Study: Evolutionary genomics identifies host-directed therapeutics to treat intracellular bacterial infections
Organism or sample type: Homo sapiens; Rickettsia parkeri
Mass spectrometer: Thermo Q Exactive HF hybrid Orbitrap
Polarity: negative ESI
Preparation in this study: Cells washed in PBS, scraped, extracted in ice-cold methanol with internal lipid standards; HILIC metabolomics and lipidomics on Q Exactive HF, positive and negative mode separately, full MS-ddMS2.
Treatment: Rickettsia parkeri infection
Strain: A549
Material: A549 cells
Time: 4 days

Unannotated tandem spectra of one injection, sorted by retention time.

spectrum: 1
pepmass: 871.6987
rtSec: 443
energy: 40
mass: [61.987, 78.958, 168.042, 797.655]
abundance: [100, 41, 10, 17]

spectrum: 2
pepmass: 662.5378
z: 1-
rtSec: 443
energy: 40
mass: [59.013, 112.864, 211.928, 301.788, 582.388]
abundance: [93, 42, 43, 100, 41]

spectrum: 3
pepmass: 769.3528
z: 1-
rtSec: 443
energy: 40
mass: [61.987, 301.782]
abundance: [100, 8]

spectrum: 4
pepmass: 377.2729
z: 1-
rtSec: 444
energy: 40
mass: [54.952, 260.179, 283.736, 285.841, 301.776, 302.356]
abundance: [27, 32, 31, 32, 100, 36]

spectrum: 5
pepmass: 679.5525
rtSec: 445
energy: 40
mass: [59.012, 278.164, 301.789, 619.587]
abundance: [100, 4, 7, 11]

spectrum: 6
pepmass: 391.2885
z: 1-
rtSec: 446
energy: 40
mass: [59.012, 301.808]
abundance: [100, 4]

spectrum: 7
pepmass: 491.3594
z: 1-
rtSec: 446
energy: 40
mass: [54.598, 56.060, 77.166, 148.964, 176.442, 363.058, 391.614]
abundance: [78, 86, 97, 90, 100, 95, 96]

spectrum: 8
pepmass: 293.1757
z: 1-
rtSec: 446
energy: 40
mass: [136.088, 177.091, 192.115, 193.159, 205.124, 220.147, 221.154, 236.105, 249.186, 293.177]
abundance: [21, 10, 18, 46, 8, 50, 100, 73, 11, 34]

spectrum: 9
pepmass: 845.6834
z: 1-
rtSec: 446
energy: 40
mass: [61.987, 78.958, 168.042, 785.654]
abundance: [43, 100, 25, 48]

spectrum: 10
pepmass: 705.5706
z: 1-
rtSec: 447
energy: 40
mass: [59.013, 235.206, 301.793, 390.375, 391.378, 644.597, 645.604]
abundance: [100, 5, 11, 9, 15, 5, 77]

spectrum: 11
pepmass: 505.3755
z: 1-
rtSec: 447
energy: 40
mass: [59.013, 301.793, 445.355]
abundance: [100, 12, 7]

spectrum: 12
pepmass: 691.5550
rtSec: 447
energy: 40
mass: [59.012, 263.034, 301.772, 301.811, 391.378, 443.427, 470.837, 645.606]
abundance: [77, 12, 23, 29, 21, 13, 14, 100]

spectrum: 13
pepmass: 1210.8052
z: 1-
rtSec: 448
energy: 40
mass: [101.023, 161.045, 178.199, 221.067, 301.791, 507.583, 808.673, 826.677, 827.912, 1150.784]
abundance: [14, 11, 6, 6, 30, 5, 5, 12, 5, 100]

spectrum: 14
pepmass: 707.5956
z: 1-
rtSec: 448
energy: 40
mass: [61.987]
abundance: [100]

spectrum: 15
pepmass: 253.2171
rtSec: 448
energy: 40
mass: [160.838, 253.217]
abundance: [1, 100]

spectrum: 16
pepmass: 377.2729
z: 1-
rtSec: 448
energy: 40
mass: [69.413, 77.640, 87.023, 100.708, 107.458, 108.714, 123.247, 187.940, 223.459, 301.778]
abundance: [30, 28, 25, 28, 33, 26, 30, 25, 29, 100]

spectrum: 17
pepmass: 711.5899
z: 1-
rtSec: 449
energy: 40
mass: [61.987]
abundance: [100]

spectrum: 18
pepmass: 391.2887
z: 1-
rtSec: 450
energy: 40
mass: [59.013]
abundance: [100]

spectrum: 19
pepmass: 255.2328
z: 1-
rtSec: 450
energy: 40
mass: [139.211, 255.233]
abundance: [1, 100]

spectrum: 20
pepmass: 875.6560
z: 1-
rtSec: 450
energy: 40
mass: [61.987, 78.958, 168.043, 815.657]
abundance: [100, 29, 6, 9]

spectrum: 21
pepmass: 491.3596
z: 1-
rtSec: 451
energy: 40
mass: [59.395, 132.582, 254.797, 301.769, 301.811]
abundance: [26, 31, 33, 64, 100]

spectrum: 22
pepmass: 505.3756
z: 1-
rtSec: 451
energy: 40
mass: [59.013, 301.772, 301.814, 445.353]
abundance: [100, 7, 5, 5]

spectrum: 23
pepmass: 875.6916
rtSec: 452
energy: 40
mass: [61.987, 78.958, 168.042, 815.663]
abundance: [100, 64, 13, 22]

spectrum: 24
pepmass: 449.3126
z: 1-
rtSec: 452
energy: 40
mass: [64.165, 64.443, 75.541, 87.639, 89.734, 92.008, 121.315, 199.919, 207.380, 301.792]
abundance: [64, 69, 60, 59, 62, 70, 72, 71, 64, 100]

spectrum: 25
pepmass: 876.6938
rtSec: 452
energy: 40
mass: [61.987, 78.958, 168.042, 301.803, 816.670]
abundance: [100, 58, 14, 5, 26]

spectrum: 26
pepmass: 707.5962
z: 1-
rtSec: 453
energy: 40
mass: [61.987]
abundance: [100]

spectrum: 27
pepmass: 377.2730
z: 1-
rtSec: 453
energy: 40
mass: [54.007, 83.122, 98.482, 104.697, 301.801, 361.549]
abundance: [80, 89, 100, 92, 94, 85]

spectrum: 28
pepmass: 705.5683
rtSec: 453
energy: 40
mass: [59.013, 68.994, 301.791, 344.290, 391.375, 604.320, 627.518, 645.613, 646.952, 694.953]
abundance: [100, 5, 41, 5, 6, 5, 8, 32, 5, 6]

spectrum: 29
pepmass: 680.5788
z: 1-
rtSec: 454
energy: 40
mass: [59.012, 80.024, 80.029, 121.039, 180.920, 301.786, 476.242, 581.263]
abundance: [84, 21, 22, 31, 25, 100, 27, 27]

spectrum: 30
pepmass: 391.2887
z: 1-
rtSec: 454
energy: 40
mass: [59.013]
abundance: [100]

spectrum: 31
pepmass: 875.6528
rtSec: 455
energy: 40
mass: [61.987, 78.958, 168.042, 815.666]
abundance: [86, 100, 27, 42]

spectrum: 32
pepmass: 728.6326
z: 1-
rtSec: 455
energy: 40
mass: [83.024]
abundance: [100]

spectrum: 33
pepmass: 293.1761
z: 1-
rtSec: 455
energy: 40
mass: [71.013, 136.088, 192.115, 193.159, 205.123, 220.146, 221.154, 236.105, 249.186, 293.176]
abundance: [9, 20, 21, 44, 9, 57, 100, 78, 15, 38]

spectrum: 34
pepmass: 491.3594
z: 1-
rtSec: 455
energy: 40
mass: [52.410, 56.445, 102.712, 269.710, 301.793]
abundance: [19, 19, 22, 22, 100]

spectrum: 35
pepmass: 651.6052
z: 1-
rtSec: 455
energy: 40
mass: [59.012, 97.970, 254.318, 260.713, 301.799, 325.324, 579.417, 591.583, 632.455]
abundance: [100, 5, 5, 5, 9, 15, 6, 22, 6]

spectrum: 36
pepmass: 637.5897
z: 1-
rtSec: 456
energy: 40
mass: [59.912, 123.149, 135.025, 174.864, 301.789, 325.324, 407.799, 505.321]
abundance: [70, 74, 71, 71, 100, 81, 87, 80]

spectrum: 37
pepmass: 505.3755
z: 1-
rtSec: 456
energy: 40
mass: [59.012, 301.765, 301.806, 445.355]
abundance: [100, 5, 11, 10]

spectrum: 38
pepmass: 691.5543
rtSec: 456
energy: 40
mass: [61.987, 84.700, 90.688, 90.847, 301.793, 645.605]
abundance: [28, 17, 15, 16, 23, 100]

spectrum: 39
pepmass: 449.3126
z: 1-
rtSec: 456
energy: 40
mass: [75.035, 301.769, 301.808, 310.795]
abundance: [44, 91, 100, 43]

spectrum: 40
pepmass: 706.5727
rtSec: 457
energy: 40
mass: [59.012, 68.994, 112.984, 301.782, 386.800, 646.608]
abundance: [100, 4, 5, 6, 4, 22]

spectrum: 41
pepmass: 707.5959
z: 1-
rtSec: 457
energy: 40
mass: [61.987]
abundance: [100]

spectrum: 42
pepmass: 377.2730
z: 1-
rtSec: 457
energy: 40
mass: [59.747, 72.250, 75.666, 148.766, 184.589, 214.634, 221.895, 265.298, 301.784]
abundance: [84, 74, 78, 82, 76, 90, 77, 97, 100]

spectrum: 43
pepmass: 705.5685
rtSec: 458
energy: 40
mass: [59.013, 68.994, 112.985, 301.775, 390.374, 391.377, 645.608]
abundance: [100, 6, 4, 9, 5, 8, 29]

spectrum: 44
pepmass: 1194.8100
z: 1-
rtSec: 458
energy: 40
mass: [89.023, 101.023, 113.023, 161.045, 179.055, 221.066, 263.077, 301.782, 810.688, 1134.789]
abundance: [9, 16, 12, 10, 10, 16, 7, 14, 20, 100]

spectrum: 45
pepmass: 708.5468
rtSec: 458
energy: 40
mass: [61.987]
abundance: [100]

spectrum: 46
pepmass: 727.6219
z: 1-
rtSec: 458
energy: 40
mass: [61.987]
abundance: [100]

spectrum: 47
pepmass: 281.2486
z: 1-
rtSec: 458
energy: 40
mass: [281.138, 281.175, 281.211, 281.248]
abundance: [1, 1, 1, 100]

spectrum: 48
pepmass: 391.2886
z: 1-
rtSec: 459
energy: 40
mass: [59.013]
abundance: [100]

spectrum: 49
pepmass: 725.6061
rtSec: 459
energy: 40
mass: [61.987]
abundance: [100]

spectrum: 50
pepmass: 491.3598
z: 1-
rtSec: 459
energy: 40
mass: [106.904, 228.125, 301.766, 301.803]
abundance: [22, 31, 46, 100]

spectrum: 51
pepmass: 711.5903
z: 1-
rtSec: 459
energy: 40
mass: [61.987]
abundance: [100]

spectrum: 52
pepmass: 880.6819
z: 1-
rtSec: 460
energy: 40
mass: [78.958, 121.881, 175.222, 238.066, 253.177, 301.799, 303.233, 806.637]
abundance: [13, 9, 10, 9, 9, 18, 100, 44]

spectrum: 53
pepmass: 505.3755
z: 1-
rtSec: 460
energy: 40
mass: [59.013, 301.771, 301.811, 445.352]
abundance: [100, 6, 5, 8]

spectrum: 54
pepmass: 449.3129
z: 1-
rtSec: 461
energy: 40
mass: [74.983, 137.178, 142.100, 150.073, 256.922, 267.860, 301.808]
abundance: [22, 24, 22, 22, 26, 25, 100]

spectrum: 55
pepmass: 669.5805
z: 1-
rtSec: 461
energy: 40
mass: [61.987, 214.167, 223.121, 265.118, 301.776, 317.034, 394.293]
abundance: [100, 4, 4, 4, 14, 5, 5]

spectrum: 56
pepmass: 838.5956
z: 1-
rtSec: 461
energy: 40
mass: [59.013, 78.958, 281.250, 301.799, 309.281, 337.312, 480.276, 699.438, 730.199, 756.594]
abundance: [20, 20, 18, 18, 19, 100, 10, 10, 10, 61]

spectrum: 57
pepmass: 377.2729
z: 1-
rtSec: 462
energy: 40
mass: [84.969, 91.107, 201.916, 301.795]
abundance: [14, 19, 16, 100]

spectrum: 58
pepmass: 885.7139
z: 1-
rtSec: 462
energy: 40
mass: [61.987, 78.958, 168.042, 301.788, 811.666, 825.688]
abundance: [21, 100, 23, 6, 6, 42]

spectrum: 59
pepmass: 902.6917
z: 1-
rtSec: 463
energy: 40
mass: [78.958, 168.043, 227.202, 255.233, 301.795, 365.342, 498.331, 825.680, 828.658, 885.181]
abundance: [87, 23, 25, 93, 29, 45, 14, 20, 100, 14]

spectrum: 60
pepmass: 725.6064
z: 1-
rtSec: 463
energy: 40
mass: [61.987]
abundance: [100]

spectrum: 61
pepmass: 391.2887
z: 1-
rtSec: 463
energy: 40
mass: [59.013]
abundance: [100]

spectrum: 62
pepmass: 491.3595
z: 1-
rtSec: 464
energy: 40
mass: [52.685, 71.408, 125.879, 128.669, 161.191, 301.805, 320.496]
abundance: [21, 21, 20, 23, 20, 100, 23]

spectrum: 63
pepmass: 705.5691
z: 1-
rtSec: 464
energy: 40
mass: [59.013]
abundance: [100]

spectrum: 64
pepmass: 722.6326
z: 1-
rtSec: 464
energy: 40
mass: [61.987, 71.948, 83.024, 301.775, 301.815, 335.332, 363.323, 381.344, 662.609]
abundance: [25, 5, 25, 16, 12, 14, 6, 8, 100]

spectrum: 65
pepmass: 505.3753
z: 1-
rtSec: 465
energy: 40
mass: [59.013, 301.797, 445.354]
abundance: [100, 12, 9]

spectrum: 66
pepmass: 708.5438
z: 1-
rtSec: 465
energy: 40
mass: [59.013, 61.987, 301.789, 335.333, 365.765, 406.370, 432.877, 613.121, 662.611, 673.840]
abundance: [22, 100, 11, 13, 7, 7, 6, 7, 74, 7]

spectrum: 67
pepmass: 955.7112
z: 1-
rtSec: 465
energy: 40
mass: [78.958, 141.016, 168.043, 301.795, 799.676]
abundance: [20, 100, 7, 18, 26]

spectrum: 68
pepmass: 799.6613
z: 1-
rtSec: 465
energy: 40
mass: [78.958, 168.042, 799.670]
abundance: [100, 21, 36]

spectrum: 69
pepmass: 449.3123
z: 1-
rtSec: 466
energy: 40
mass: [61.139, 107.448, 139.691, 164.664, 180.174, 196.641, 301.772, 301.813]
abundance: [31, 34, 35, 34, 31, 32, 100, 66]

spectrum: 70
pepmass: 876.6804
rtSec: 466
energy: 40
mass: [61.987, 78.958, 80.962, 168.042, 169.046, 799.672, 801.675, 802.678]
abundance: [100, 81, 7, 17, 4, 6, 7, 30]

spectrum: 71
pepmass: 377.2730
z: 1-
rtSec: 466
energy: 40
mass: [59.000, 195.046, 268.922, 301.797]
abundance: [72, 71, 68, 100]

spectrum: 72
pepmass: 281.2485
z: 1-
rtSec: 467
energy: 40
mass: [165.929, 281.248]
abundance: [1, 100]

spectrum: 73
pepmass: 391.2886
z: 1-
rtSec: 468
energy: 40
mass: [59.013]
abundance: [100]

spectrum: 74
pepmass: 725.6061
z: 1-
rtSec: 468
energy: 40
mass: [61.987, 301.783, 665.622]
abundance: [100, 11, 4]

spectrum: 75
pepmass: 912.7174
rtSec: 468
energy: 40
mass: [71.013, 83.024, 89.024, 96.959, 238.782, 301.781, 336.876, 672.624, 838.664, 852.694]
abundance: [35, 24, 42, 40, 26, 31, 25, 47, 27, 100]

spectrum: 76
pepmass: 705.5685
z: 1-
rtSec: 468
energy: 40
mass: [59.013]
abundance: [100]

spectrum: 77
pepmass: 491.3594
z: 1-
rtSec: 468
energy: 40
mass: [64.928, 66.894, 129.918, 262.795, 301.783, 313.858, 358.004, 400.100, 415.097]
abundance: [71, 82, 75, 76, 100, 96, 79, 87, 86]

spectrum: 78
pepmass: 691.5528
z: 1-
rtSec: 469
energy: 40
mass: [52.070, 112.996, 178.783, 301.776, 313.313, 569.541]
abundance: [30, 32, 29, 100, 32, 32]

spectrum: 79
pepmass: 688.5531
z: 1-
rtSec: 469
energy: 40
mass: [59.013, 237.023, 301.772, 301.812, 540.369]
abundance: [100, 30, 49, 74, 26]

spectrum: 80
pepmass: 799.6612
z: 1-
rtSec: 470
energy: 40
mass: [78.958, 168.042, 799.671]
abundance: [100, 20, 39]

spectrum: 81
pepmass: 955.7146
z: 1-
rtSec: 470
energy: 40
mass: [78.958, 127.000, 141.016, 281.248, 282.251, 301.769, 301.811, 391.358, 799.668, 881.681]
abundance: [24, 14, 100, 26, 9, 10, 11, 10, 14, 25]

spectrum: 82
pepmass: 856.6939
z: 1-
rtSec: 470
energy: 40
mass: [78.958, 154.943, 155.903, 168.042, 301.806, 594.841, 633.885, 642.724, 799.668]
abundance: [100, 4, 4, 24, 14, 5, 5, 5, 49]

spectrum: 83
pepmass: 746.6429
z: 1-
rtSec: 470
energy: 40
mass: [68.995, 83.024, 112.984, 301.769, 301.812]
abundance: [8, 100, 6, 6, 6]

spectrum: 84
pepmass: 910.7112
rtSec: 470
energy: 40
mass: [83.024, 301.807]
abundance: [100, 6]

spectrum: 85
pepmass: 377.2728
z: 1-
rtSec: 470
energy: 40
mass: [107.124, 132.949, 145.932, 149.960, 182.150, 301.796]
abundance: [52, 49, 50, 56, 53, 100]

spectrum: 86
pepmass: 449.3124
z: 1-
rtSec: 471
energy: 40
mass: [56.771, 70.380, 218.788, 301.797]
abundance: [55, 56, 64, 100]

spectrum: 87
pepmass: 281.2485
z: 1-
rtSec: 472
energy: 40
mass: [281.149, 281.248]
abundance: [1, 100]

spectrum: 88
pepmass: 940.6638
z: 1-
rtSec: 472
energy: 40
mass: [68.994, 112.984, 281.248, 301.801, 391.358, 880.678]
abundance: [100, 97, 33, 9, 14, 18]

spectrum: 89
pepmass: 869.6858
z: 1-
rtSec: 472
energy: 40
mass: [71.013, 85.029, 89.023, 101.023, 113.023, 119.034, 301.798, 646.616, 735.536, 826.681]
abundance: [50, 17, 42, 20, 13, 23, 23, 37, 15, 100]

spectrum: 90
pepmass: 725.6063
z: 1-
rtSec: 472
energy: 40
mass: [61.987]
abundance: [100]

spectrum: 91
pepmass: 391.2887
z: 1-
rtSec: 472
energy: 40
mass: [59.013]
abundance: [100]

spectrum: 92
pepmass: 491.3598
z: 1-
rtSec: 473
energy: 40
mass: [56.926, 63.052, 301.801, 445.915]
abundance: [49, 58, 100, 49]

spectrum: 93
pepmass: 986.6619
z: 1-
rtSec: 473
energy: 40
mass: [115.920, 158.974]
abundance: [100, 26]

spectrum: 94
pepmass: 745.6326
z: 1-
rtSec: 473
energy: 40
mass: [61.987]
abundance: [100]

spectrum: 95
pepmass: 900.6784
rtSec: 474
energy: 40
mass: [72.992, 78.958, 168.043, 186.805, 301.773, 304.819, 395.386, 532.279, 826.687]
abundance: [100, 91, 18, 7, 26, 6, 7, 7, 53]

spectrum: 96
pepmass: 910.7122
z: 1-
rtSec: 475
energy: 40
mass: [83.024, 301.787]
abundance: [100, 6]

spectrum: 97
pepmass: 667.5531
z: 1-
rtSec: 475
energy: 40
mass: [86.019, 112.987, 200.150, 301.773, 301.813, 408.068, 412.334]
abundance: [50, 48, 49, 98, 100, 57, 53]

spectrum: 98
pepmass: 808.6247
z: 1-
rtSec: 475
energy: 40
mass: [95.108, 140.011, 145.978, 177.109, 258.080, 295.144, 361.311, 808.621]
abundance: [12, 12, 10, 10, 10, 12, 100, 25]

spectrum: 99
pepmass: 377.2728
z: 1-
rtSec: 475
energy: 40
mass: [133.212, 284.434, 301.803]
abundance: [65, 69, 100]

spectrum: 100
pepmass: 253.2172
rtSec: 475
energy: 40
mass: [88.988, 253.217]
abundance: [2, 100]

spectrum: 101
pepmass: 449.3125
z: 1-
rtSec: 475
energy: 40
mass: [68.985, 86.898, 173.804, 298.985, 301.770, 301.805, 410.365]
abundance: [65, 63, 66, 63, 66, 100, 72]

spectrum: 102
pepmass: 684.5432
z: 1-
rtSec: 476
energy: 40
mass: [53.972, 59.013, 61.987, 68.995, 159.010, 204.112, 273.780, 301.809, 572.365]
abundance: [10, 13, 100, 13, 11, 11, 13, 13, 12]

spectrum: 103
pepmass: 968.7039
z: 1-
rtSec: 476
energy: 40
mass: [71.013, 127.000, 141.004, 141.016, 207.168, 301.778, 607.501, 813.906, 826.678, 848.660]
abundance: [13, 16, 16, 100, 12, 49, 14, 12, 79, 30]

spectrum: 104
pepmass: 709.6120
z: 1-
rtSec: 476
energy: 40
mass: [61.987]
abundance: [100]

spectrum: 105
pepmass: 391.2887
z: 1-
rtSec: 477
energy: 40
mass: [59.013]
abundance: [100]

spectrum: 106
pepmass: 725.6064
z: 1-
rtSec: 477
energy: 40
mass: [61.987]
abundance: [100]

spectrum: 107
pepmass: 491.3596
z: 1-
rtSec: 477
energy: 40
mass: [61.020, 77.876, 274.259, 301.799, 314.712, 428.986]
abundance: [24, 22, 24, 100, 22, 25]

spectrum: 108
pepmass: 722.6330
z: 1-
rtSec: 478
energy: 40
mass: [61.987, 75.008, 301.789, 316.138, 337.349, 365.342, 524.363, 583.967, 662.611, 669.035]
abundance: [69, 16, 24, 5, 15, 6, 5, 5, 100, 7]

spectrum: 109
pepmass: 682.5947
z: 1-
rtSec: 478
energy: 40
mass: [59.013, 60.016, 146.871, 220.970, 301.771, 301.813, 357.298, 531.027]
abundance: [100, 7, 6, 6, 19, 14, 5, 5]

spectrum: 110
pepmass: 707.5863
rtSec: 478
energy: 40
mass: [59.013, 237.222, 390.374, 391.377, 646.613, 647.618]
abundance: [100, 4, 13, 17, 4, 86]

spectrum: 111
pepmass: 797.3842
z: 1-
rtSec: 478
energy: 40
mass: [61.987, 301.783]
abundance: [100, 9]

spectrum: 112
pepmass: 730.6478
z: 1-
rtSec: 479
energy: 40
mass: [83.024]
abundance: [100]

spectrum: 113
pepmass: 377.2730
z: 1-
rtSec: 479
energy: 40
mass: [51.834, 88.756, 99.443, 99.451, 107.128, 163.488, 165.503, 189.286, 301.778, 333.640]
abundance: [78, 94, 92, 82, 81, 83, 98, 84, 100, 86]

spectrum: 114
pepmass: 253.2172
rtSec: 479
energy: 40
mass: [163.992, 253.217]
abundance: [1, 100]

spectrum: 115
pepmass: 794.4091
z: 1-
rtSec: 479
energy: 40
mass: [59.013, 131.232, 301.792]
abundance: [100, 4, 17]

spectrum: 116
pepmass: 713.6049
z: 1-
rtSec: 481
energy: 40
mass: [61.987]
abundance: [100]

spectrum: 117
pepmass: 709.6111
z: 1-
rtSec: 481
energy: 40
mass: [61.987]
abundance: [100]

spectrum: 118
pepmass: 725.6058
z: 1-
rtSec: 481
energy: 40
mass: [61.987]
abundance: [100]
